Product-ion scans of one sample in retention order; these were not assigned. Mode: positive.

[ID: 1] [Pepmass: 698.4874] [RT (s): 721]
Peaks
173.1546 / 6
231.1981 / 2
698.4864 / 100

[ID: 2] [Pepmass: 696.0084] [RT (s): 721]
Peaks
115.1133 / 25
117.0909 / 20
173.1539 / 100
174.1598 / 20
185.1320 / 28
231.1982 / 31
513.4053 / 26
601.4445 / 20

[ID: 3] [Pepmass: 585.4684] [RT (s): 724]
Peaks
255.2350 / 3
583.4527 / 58
585.4680 / 100

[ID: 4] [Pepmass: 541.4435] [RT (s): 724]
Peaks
539.4261 / 15
541.4417 / 100

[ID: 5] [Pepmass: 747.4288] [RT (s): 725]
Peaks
281.2496 / 5
309.2782 / 36
745.5731 / 11
747.4286 / 100

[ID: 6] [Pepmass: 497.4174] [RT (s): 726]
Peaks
494.5645 / 19
495.5730 / 18
497.4163 / 100

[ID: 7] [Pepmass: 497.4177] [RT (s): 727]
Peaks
494.5644 / 24
495.5696 / 22
497.4185 / 100

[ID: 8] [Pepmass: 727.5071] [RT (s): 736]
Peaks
173.1543 / 6
185.1316 / 3
231.2000 / 3
725.5847 / 2
727.5064 / 100

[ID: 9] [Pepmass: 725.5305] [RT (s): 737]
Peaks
115.1120 / 31
173.1542 / 100
231.1951 / 47
723.5750 / 32

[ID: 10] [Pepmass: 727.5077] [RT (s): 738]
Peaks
115.1125 / 4
173.1540 / 6
174.1569 / 2
429.2795 / 2
727.5073 / 100

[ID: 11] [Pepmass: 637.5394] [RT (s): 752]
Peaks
281.2453 / 2
283.2639 / 27
284.2667 / 7
309.2806 / 22
310.2807 / 4
311.2956 / 13
312.2959 / 2
637.5379 / 100

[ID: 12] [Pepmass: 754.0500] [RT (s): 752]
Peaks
115.1126 / 30
173.1549 / 100
185.1346 / 34
243.1752 / 33

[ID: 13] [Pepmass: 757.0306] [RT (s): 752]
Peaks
173.1543 / 9
757.0311 / 100

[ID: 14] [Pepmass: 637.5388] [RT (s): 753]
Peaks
281.2507 / 2
283.2646 / 32
284.2690 / 6
309.2795 / 18
310.2835 / 5
311.2952 / 17
312.2975 / 3
635.5181 / 2
637.5388 / 100

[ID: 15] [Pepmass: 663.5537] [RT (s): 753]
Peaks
307.2650 / 6
308.2644 / 2
309.2798 / 23
310.2812 / 7
311.2940 / 11
312.2975 / 3
313.2975 / 4
663.5543 / 100

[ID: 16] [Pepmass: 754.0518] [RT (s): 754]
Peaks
117.0915 / 32
173.1546 / 100
185.1354 / 21
214.1532 / 35
429.2858 / 22

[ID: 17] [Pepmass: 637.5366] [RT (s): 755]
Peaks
283.2633 / 41
284.2663 / 8
297.2787 / 2
309.2803 / 18
310.2827 / 5
311.2946 / 32
312.2990 / 4
635.4724 / 2
637.5371 / 100

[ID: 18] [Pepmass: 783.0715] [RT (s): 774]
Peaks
115.1134 / 33
117.0918 / 29
173.1545 / 100

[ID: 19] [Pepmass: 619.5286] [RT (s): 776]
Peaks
227.2002 / 3
619.5278 / 100

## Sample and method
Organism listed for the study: Homo sapiens
Acquired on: maXis
Preparation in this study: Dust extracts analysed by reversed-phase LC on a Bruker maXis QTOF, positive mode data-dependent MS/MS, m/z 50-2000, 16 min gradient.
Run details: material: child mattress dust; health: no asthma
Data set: Mattress Dust
Keywords: asthma
